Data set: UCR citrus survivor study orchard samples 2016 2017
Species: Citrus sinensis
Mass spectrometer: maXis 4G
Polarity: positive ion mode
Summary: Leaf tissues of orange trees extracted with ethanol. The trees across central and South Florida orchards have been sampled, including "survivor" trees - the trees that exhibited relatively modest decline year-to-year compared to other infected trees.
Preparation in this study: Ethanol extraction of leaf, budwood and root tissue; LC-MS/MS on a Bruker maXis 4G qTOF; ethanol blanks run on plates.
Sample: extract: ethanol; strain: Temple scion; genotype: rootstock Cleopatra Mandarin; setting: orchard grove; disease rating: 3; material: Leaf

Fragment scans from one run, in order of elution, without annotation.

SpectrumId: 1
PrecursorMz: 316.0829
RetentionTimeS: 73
mz: [314.1309, 274.1248, 253.0751, 253.0327, 252.0767, 209.0278, 201.0476, 196.0695, 195.0634, 191.0377, 189.1095, 153.0546, 149.0553, 145.0532, 133.0582, 123.0433, 122.0190, 105.0292, 105.0142, 103.0401, 101.0208, 86.9930]
intensity: [16, 15, 27, 17, 15, 16, 17, 24, 92, 17, 15, 100, 64, 19, 15, 26, 13, 41, 14, 17, 16, 19]

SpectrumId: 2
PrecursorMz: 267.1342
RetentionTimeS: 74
mz: [267.1331, 260.1345, 256.8332, 255.0554, 251.1670, 249.1100, 246.0925, 246.0011, 231.1558, 228.0828, 219.9317, 207.0622, 206.0036, 205.0572, 203.0718, 200.0456, 151.0253, 146.0519, 129.0959, 120.0793, 91.0299, 86.0956]
intensity: [100, 13, 12, 14, 36, 15, 13, 18, 15, 13, 12, 14, 13, 12, 12, 18, 29, 12, 13, 19, 12, 12]

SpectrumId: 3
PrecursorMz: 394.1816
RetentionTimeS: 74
mz: [394.1838, 392.1425, 392.0908, 378.2417, 377.2535, 372.3693, 358.1266, 350.1256, 348.1367, 343.0648, 309.1452, 308.1429, 271.0501, 263.0695, 243.0203, 242.0726, 235.0777, 234.0755, 188.0668, 187.0593, 177.1259, 175.0594]
intensity: [89, 9, 9, 7, 6, 6, 8, 6, 14, 6, 8, 49, 6, 7, 6, 6, 10, 100, 6, 9, 6, 5]

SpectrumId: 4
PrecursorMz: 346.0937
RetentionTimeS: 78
mz: [312.0580, 303.0763, 295.0867, 285.0327, 227.0768, 226.0786, 225.0725, 205.0791, 199.0711, 195.0958, 193.9779, 183.0650, 181.0883, 179.1034, 155.0723, 152.0580, 151.0363, 149.0564, 147.0451, 135.0434, 121.0238, 91.0563]
intensity: [6, 6, 6, 8, 7, 21, 100, 6, 6, 6, 6, 27, 9, 5, 12, 6, 9, 8, 7, 6, 8, 6]

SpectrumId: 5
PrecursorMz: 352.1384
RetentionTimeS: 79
mz: [352.1370, 191.0890, 190.0846, 175.0617]
intensity: [66, 7, 100, 6]

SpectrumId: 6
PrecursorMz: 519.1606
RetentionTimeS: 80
mz: [519.1652, 517.2222, 517.1833, 516.2516, 516.2145, 516.1747, 339.0487, 308.1003, 212.0120, 206.1016, 205.0971, 194.0801, 189.0726, 188.0694, 188.0320, 188.0060, 185.0923, 170.0594, 147.0449, 146.0598, 143.0789, 119.0504]
intensity: [5, 4, 4, 5, 5, 6, 8, 4, 5, 17, 100, 5, 8, 100, 6, 4, 7, 10, 13, 30, 6, 5]

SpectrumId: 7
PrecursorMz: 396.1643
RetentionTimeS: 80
mz: [396.1649, 235.1135, 234.1114, 216.1006, 190.0845, 189.0771, 175.0617, 147.0428]
intensity: [81, 13, 100, 4, 17, 9, 6, 4]

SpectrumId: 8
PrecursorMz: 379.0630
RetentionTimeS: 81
mz: [379.0618, 377.0991, 362.2516, 337.0612, 332.1682, 326.2229, 261.1163, 258.0334, 257.0743, 234.0305, 233.0256, 213.0465, 199.0607, 187.0382, 177.0018, 169.0257, 155.0692, 151.0411, 150.0489, 148.0570, 147.0426, 140.0454]
intensity: [100, 2, 10, 1, 1, 1, 1, 1, 1, 2, 22, 1, 6, 2, 1, 11, 2, 2, 2, 1, 20, 2]

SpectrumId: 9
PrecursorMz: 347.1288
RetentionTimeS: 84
mz: [347.1293, 345.1335, 345.0880, 331.0576, 317.0616, 312.0779, 311.0759, 303.0098, 301.1204, 297.1478, 237.0324, 236.9690, 203.0534, 191.1050, 186.0708, 185.0744, 151.0750, 147.0446, 120.0823, 105.0318, 91.0546, 85.0293]
intensity: [100, 3, 3, 3, 3, 3, 18, 3, 15, 3, 3, 6, 5, 3, 3, 6, 6, 4, 3, 11, 10, 3]

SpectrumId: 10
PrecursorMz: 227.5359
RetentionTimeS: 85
mz: [213.0542, 209.0721, 201.0559, 195.0331, 193.0794, 187.0731, 187.0431, 186.1043, 177.0054, 175.0589, 174.9828, 173.9838, 168.0493, 163.9356, 160.9861, 158.9928, 147.0446, 125.0921, 119.0488, 116.9919, 116.0745, 86.0905]
intensity: [23, 13, 26, 15, 30, 25, 14, 13, 13, 15, 17, 13, 15, 17, 17, 15, 100, 14, 37, 23, 31, 14]

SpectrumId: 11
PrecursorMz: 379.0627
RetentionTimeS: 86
mz: [379.0634, 362.2480, 361.0594, 360.2419, 344.2408, 335.1201, 259.0945, 258.0769, 257.0842, 243.0504, 238.0460, 234.0283, 233.0258, 215.0151, 181.0881, 179.1027, 178.0972, 169.0256, 148.0450, 147.0424, 121.0646, 119.0492]
intensity: [100, 4, 2, 4, 3, 2, 2, 3, 2, 2, 2, 5, 46, 4, 2, 2, 2, 7, 5, 25, 2, 4]

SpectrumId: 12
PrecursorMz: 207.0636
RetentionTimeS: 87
mz: [207.0596, 195.0627, 189.0756, 187.0166, 185.9734, 180.0509, 178.0429, 176.9961, 176.0388, 175.0385, 164.0426, 161.0184, 160.0485, 157.0396, 156.0158, 154.0351, 150.0437, 147.0402, 143.9968, 119.0397, 88.0690, 77.0286]
intensity: [66, 8, 6, 8, 8, 9, 8, 6, 8, 100, 6, 7, 9, 12, 12, 8, 6, 12, 6, 15, 7, 11]
